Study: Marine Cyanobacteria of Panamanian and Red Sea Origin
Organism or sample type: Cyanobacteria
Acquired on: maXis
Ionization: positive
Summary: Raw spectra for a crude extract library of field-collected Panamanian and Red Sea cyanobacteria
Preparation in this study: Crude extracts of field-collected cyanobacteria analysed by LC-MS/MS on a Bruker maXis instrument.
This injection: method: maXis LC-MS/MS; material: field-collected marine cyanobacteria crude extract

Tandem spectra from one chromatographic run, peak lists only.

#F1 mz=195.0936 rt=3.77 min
strong (>30%): 195.092
medium (5-30%): 111.983 115.902 133.930 136.091 150.951 151.059 155.066 155.973 157.009 167.069 178.069
weak (<5%): 164.117

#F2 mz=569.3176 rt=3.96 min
strong (>30%): 569.313
medium (5-30%): 236.990 366.905 446.129
weak (<5%): 279.154

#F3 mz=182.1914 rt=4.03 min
strong (>30%): 156.142 182.190
medium (5-30%): 98.975 100.110 109.083 121.005 124.077 135.101 137.065 139.017 141.962 145.014 150.127 157.094 157.138 163.019 164.143 180.143

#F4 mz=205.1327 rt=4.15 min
strong (>30%): 163.016 178.120 205.130
medium (5-30%): 106.992 139.018 145.008 146.019 159.030 161.096 162.038 163.114 164.024 179.123 181.027 187.113 196.130 203.135

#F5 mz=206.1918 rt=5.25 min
strong (>30%): 206.190
medium (5-30%): 95.049 98.893 102.999 121.090 134.097 135.086 158.010 163.019 163.970 175.061 179.103 184.074 187.115 189.125 193.084
weak (<5%): 120.079 164.062

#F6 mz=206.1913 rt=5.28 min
strong (>30%): 206.190
medium (5-30%): 63.935 120.080 121.089 122.090 134.097 135.079 140.059 145.008 149.100 163.017 163.112 163.144 165.129 167.108 175.015 181.030 184.079 187.112
weak (<5%): 135.104 149.133

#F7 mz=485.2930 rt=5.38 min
strong (>30%): 261.108 412.280 413.268 430.291 466.315 483.260
medium (5-30%): 107.084 137.095 179.001 197.019 239.129 245.116 262.118 263.133 323.141 357.091 371.698 375.104 427.194 431.291 449.190 449.296 450.310 453.164 467.330 469.263 470.305 483.188

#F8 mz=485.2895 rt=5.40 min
strong (>30%): 261.110 413.280 448.313 466.313 470.284
medium (5-30%): 158.078 181.110 185.089 227.143 227.178 229.175 249.143 262.125 317.168 319.253 337.254 375.145 383.060 412.286 430.293 431.289 449.182 449.306 466.384 467.315 471.291 477.248 485.289

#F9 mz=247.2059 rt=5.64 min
strong (>30%): 247.205
medium (5-30%): 105.067 121.106 130.077 135.110 136.087 137.095 145.098 149.094 163.014 172.128 183.050 189.098 199.145 203.129 215.140 215.751 237.140 245.075 245.124 245.157

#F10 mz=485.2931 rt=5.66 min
strong (>30%): 319.242 412.283 413.270 430.294 448.302 466.316 467.316 485.289
medium (5-30%): 119.084 158.082 197.129 199.148 209.138 211.144 213.163 225.173 227.142 227.177 253.197 264.153 337.249 338.256 395.271 431.296 468.245 470.290 474.250 476.283

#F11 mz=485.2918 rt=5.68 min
strong (>30%): 337.254 412.284 430.296 448.302 466.318
medium (5-30%): 123.087 158.081 171.122 173.079 185.138 213.167 241.162 243.078 255.210 258.186 259.101 259.130 261.140 269.179 320.664 338.254 413.277 431.296 449.305 467.322 470.282 483.230 485.286

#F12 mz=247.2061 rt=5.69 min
strong (>30%): 247.204
medium (5-30%): 95.083 115.112 133.101 135.102 136.087 137.095 142.086 145.009 149.102 163.018 163.113 173.136 177.019 191.141 191.184 194.842 203.106 204.065 205.036 207.103 208.113 215.140 219.180 229.119 245.080 245.116 245.223

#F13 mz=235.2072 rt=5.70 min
strong (>30%): 235.205
medium (5-30%): 116.928 122.070 123.082 133.153 135.079 137.092 137.111 141.049 147.120 149.095 149.134 158.154 159.086 163.107 175.106 177.093 201.102 209.116 214.106 219.097 226.168 233.190
weak (<5%): 107.083 117.070 136.092 151.118 233.087

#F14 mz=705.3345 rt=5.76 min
strong (>30%): 261.081 279.089 297.101 483.203
medium (5-30%): 149.055 163.111 280.092 281.096 333.168 357.092 375.099 393.111 394.116 431.167 484.207 485.210 487.133 505.145 523.156 541.159 597.225 653.284 654.300
weak (<5%): 262.082 469.213 481.205 486.214 705.341

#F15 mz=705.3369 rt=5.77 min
strong (>30%): 261.079 279.089 297.104 483.205
medium (5-30%): 163.113 280.087 298.108 333.164 357.091 367.119 375.100 393.114 393.218 414.156 484.207 485.213 487.155 487.219 505.142 523.160 531.628 541.171 579.215 597.221 647.094 652.310 653.287 654.289

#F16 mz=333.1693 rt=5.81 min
strong (>30%): 333.167
weak (<5%): 135.114 147.080 149.057 179.067 201.077 249.067 255.109 293.098 293.183 295.074 308.907 331.160 331.201 331.237

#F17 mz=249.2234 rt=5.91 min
strong (>30%): 247.205 249.221
medium (5-30%): 122.067 129.071 136.087 137.093 149.096 153.074 160.088 163.118 165.126 167.931 168.133 173.099 177.129 184.128 190.096 191.074 197.055 205.089 215.074 233.115 233.144 247.167
weak (<5%): 115.110 135.080 150.100 171.116

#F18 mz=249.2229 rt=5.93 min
strong (>30%): 249.220
medium (5-30%): 119.087 136.089 137.095 149.096 163.109 164.118 247.168 247.204
weak (<5%): 91.059 97.989 105.074 111.047 116.048 122.069 133.008 133.062 135.080 138.088 157.101 165.128 188.124 191.109 191.144 192.142 193.160 231.162 233.075

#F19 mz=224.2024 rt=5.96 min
strong (>30%): 224.199
medium (5-30%): 95.004 108.085 109.101 121.027 124.074 134.099 137.113 138.093 149.027 150.128 160.107 162.994 163.015 177.053 177.154 181.028 192.175 205.126 205.162 207.174 209.156 210.150 222.103 222.182
weak (<5%): 121.096 163.150

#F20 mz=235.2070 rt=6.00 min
strong (>30%): 235.206
medium (5-30%): 122.073 123.081 135.080
weak (<5%): 95.049 95.088 109.066 120.081 123.866 124.084 125.083 134.097 136.087 163.111 164.013 170.918 175.076 175.112 179.119 180.177 181.051 181.079 181.959 193.022 205.122 206.196 209.120 223.086

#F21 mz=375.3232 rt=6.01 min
strong (>30%): 270.243 375.320
medium (5-30%): 121.104 134.050 134.878 139.073 157.099 226.220 270.176 271.244 272.242 296.189 314.695 329.027 333.169 335.032 339.145 346.208 355.260 373.140 373.202 373.272

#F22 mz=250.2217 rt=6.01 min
strong (>30%): 136.087 137.094 149.098 179.146 250.223
medium (5-30%): 122.074 147.077 147.111 161.100 163.070 163.118 173.095 184.964 189.093 189.124 191.147 193.173 195.096 208.973 231.176 232.214 238.118 248.129 248.166

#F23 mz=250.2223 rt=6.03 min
strong (>30%): 69.031 123.084 136.084 149.095 151.112 157.101 189.128 248.196 250.220
medium (5-30%): 123.115 129.072 133.054 133.104 135.102 145.074 164.109 165.088 171.124 175.073 177.015 225.051 227.147 229.139 231.183 232.201 233.187 234.061 235.165

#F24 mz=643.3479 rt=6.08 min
strong (>30%): 333.167 335.184
medium (5-30%): 311.184 334.171 336.183 337.101 338.107
weak (<5%): 149.061 153.019 153.841 209.118 239.129 277.111 312.194 315.115 315.151 329.171 330.197 331.160 331.733 335.806 355.177 381.789 485.190

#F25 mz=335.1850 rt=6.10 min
strong (>30%): 333.167 335.183
weak (<5%): 103.001 138.065 147.080 163.113 164.047 179.106 205.084 210.121 219.140 220.109 247.169 277.101 293.179 295.194 311.077 317.179 317.281 318.125 328.199 332.652 333.238

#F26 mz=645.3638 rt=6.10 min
strong (>30%): 333.168 335.181 337.105
medium (5-30%): 334.172 336.186 337.185 338.114
weak (<5%): 173.138 195.117 207.096 221.112 222.030 256.192 262.129 277.102 289.153 296.188 297.089 317.172 331.184 335.095 353.164 372.166 471.180 595.321 629.329 631.333 643.247

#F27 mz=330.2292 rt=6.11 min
strong (>30%): 149.059 193.122 239.126 267.196 295.191
medium (5-30%): 120.095 165.054 179.110 191.970 197.119 213.111 221.111 225.113 241.135 251.134 253.219 255.119 311.187 322.662 328.272

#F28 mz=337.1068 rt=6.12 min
strong (>30%): 335.182 337.104
medium (5-30%): 153.092 293.182 335.293
weak (<5%): 117.067 130.987 136.062 163.016 163.113 194.093 209.133 220.099 221.114 315.120 317.173 317.210 325.160

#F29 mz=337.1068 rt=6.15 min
strong (>30%): 335.185 337.104
medium (5-30%): 335.292
weak (<5%): 221.994 234.236 294.170 299.150 316.141 319.220 335.102

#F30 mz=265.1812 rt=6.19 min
strong (>30%): 263.237 265.179
medium (5-30%): 123.089 149.098 205.156 209.119 210.116 235.128 250.154
weak (<5%): 95.049 107.081 121.111 129.071 149.067 151.035 163.112 174.142 177.130 178.098 189.130 191.103 193.163 207.176 213.098 219.170 249.116 263.122 263.162

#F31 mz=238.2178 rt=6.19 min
strong (>30%): 238.217
medium (5-30%): 57.954 107.086 122.098 123.042 125.081 126.095 137.062 165.050 176.153 179.063 179.102 193.083 195.145 206.201 209.059 220.203 221.110 221.191 236.207
weak (<5%): 83.897 121.091 138.090 141.082 150.125 202.081 219.138 235.208

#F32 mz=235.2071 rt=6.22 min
strong (>30%): 235.205
medium (5-30%): 68.907 93.069 107.087 108.083 109.064 111.080 121.091 122.066 122.099 123.080 124.080 135.080 137.095 145.092 149.136 167.939 177.133 193.092 215.084 215.133 233.195

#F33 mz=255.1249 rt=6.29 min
strong (>30%): 209.117 237.113
medium (5-30%): 97.073 103.074 105.068 109.031 111.041 119.081 128.159 153.055 163.112 164.084 175.071 181.047 181.121 182.094 191.104 191.976 197.125 199.102 203.068 210.117 211.126 235.169 237.184 238.116 253.183 255.123

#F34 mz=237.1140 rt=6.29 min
strong (>30%): 209.117 235.205
medium (5-30%): 93.071 107.090 108.078 110.058 111.043 122.103 123.079 124.076 125.077 126.089 135.044 136.113 149.130 151.039 153.056 155.070 175.111 179.101 181.124 191.108 193.089 206.188 210.120 219.149 235.135 235.167

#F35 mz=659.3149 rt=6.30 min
strong (>30%): 333.168 349.139 367.142 659.310
medium (5-30%): 113.067 129.055 293.073 305.136 311.190 323.149 329.085 331.124 334.168 339.105 345.161 347.184 350.146 351.171 352.180 352.247 364.175 368.147 369.139 371.165 385.156 386.156 401.218 539.101

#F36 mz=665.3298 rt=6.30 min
strong (>30%): 355.150
medium (5-30%): 60.916 145.095 213.034 237.085 237.112 243.022 281.076 297.092 299.086 315.105 333.169 334.171 337.137 349.124 351.148 353.159 356.153 357.163 357.204 359.182 359.233 371.164 512.714 645.322 663.235 663.317 665.327

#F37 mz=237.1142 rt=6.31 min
strong (>30%): 124.073 209.119 235.206 237.111
medium (5-30%): 105.068 121.100 122.098 123.085 126.091 136.091 137.093 139.039 139.939 140.107 148.114 149.064 154.050 161.068 165.118 189.145 206.189 207.182 210.052 210.123 210.184 218.208 220.210 235.132

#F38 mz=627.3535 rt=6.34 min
strong (>30%): 333.166 337.104
medium (5-30%): 155.074 316.154 316.296 317.133 317.178 334.170 335.092 335.179 336.167 428.707 459.652
weak (<5%): 313.140 313.171 321.172 369.152

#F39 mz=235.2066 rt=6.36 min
strong (>30%): 124.075 164.146 235.208
medium (5-30%): 87.997 93.069 107.051 108.080 122.073 122.098 123.082 125.084 134.106 135.078 135.118 136.111 147.117 150.135 152.062 155.947 175.078 181.088 182.157 204.017 206.187 209.118 220.204 233.150 233.189

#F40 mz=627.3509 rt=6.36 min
strong (>30%): 333.166 337.102
medium (5-30%): 149.057 315.154 315.197 316.159 317.121 317.166 317.211 317.295 318.145 318.172 319.193 334.173 335.176 338.103 369.126 400.211 555.263 625.325

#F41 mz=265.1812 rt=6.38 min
strong (>30%): 263.236 265.180
medium (5-30%): 121.062 136.090 137.136 147.118 149.098 150.105 156.093 162.068 177.130 205.118 215.918 219.174 250.157 263.122
weak (<5%): 150.127 151.072 187.104 205.022 209.112 217.162 235.130 249.153 249.190 263.155

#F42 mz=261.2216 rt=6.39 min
strong (>30%): 107.086 137.093 150.102 151.110 183.142 219.136 261.221
medium (5-30%): 105.073 135.081 136.926 164.109 177.005 177.150 244.179 259.126 259.158 259.207

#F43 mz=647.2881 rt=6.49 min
strong (>30%): 337.105
medium (5-30%): 333.167 338.108
weak (<5%): 149.062 334.173 339.290 538.211

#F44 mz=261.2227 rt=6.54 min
strong (>30%): 82.011 135.080 136.087 207.105 232.204 239.150 259.133 259.170 261.221
medium (5-30%): 111.011 121.087 124.074 133.056 134.096 137.092 139.018 147.119 149.095 158.999 163.117 177.051 177.128 177.161 188.083 195.183 219.142 243.208 259.211

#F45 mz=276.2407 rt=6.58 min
strong (>30%): 136.089 149.094 159.117 173.096 193.156 276.238
medium (5-30%): 122.106 123.007 135.077 137.097 141.120 162.104 163.109 165.131 175.110 177.054 177.126 185.138 190.133 195.170 205.127 214.991 229.167 244.239 259.149 274.211

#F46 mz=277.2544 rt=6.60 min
strong (>30%): 275.238 277.253
medium (5-30%): 107.092 136.086 149.027 158.105 177.130 199.088 201.042 207.930 221.196
weak (<5%): 91.051 137.094 149.096 150.094 162.104 163.112 173.062 177.100 179.149 199.165 203.132 215.997 219.056 219.134 235.165 275.110 275.159

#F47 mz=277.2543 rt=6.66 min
strong (>30%): 277.252
medium (5-30%): 149.094 221.115 275.235
weak (<5%): 136.086 137.099 145.099 150.107 155.027 159.080 163.112 165.125 178.130 179.104 203.140 219.170 219.208 220.142 222.065 229.158 233.111 239.249 261.186 275.125 275.168 275.199

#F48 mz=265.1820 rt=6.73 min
strong (>30%): 263.236 265.178
medium (5-30%): 106.078 133.100 136.086 147.082 152.116 203.143 207.178 210.123 211.015 212.149 219.174 247.171 247.205 249.183 250.042 263.105
weak (<5%): 123.081 175.145 187.115 193.126 211.154 250.173 263.147 263.196

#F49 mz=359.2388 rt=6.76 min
strong (>30%): 359.241
medium (5-30%): 109.095 239.134 257.067 274.165 317.176 357.171 357.210
weak (<5%): 105.034 295.055

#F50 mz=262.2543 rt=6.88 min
strong (>30%): 262.253
medium (5-30%): 121.089 123.083 134.097 219.136
weak (<5%): 95.086 122.076 135.079 135.100 139.072 149.095 150.134 161.099 163.013 217.076 260.242

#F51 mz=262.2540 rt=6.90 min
strong (>30%): 262.253
medium (5-30%): 121.089 122.071 219.138
weak (<5%): 106.064 134.096 135.079 149.092 177.030 177.051 191.176 203.108 212.104 218.190 260.232
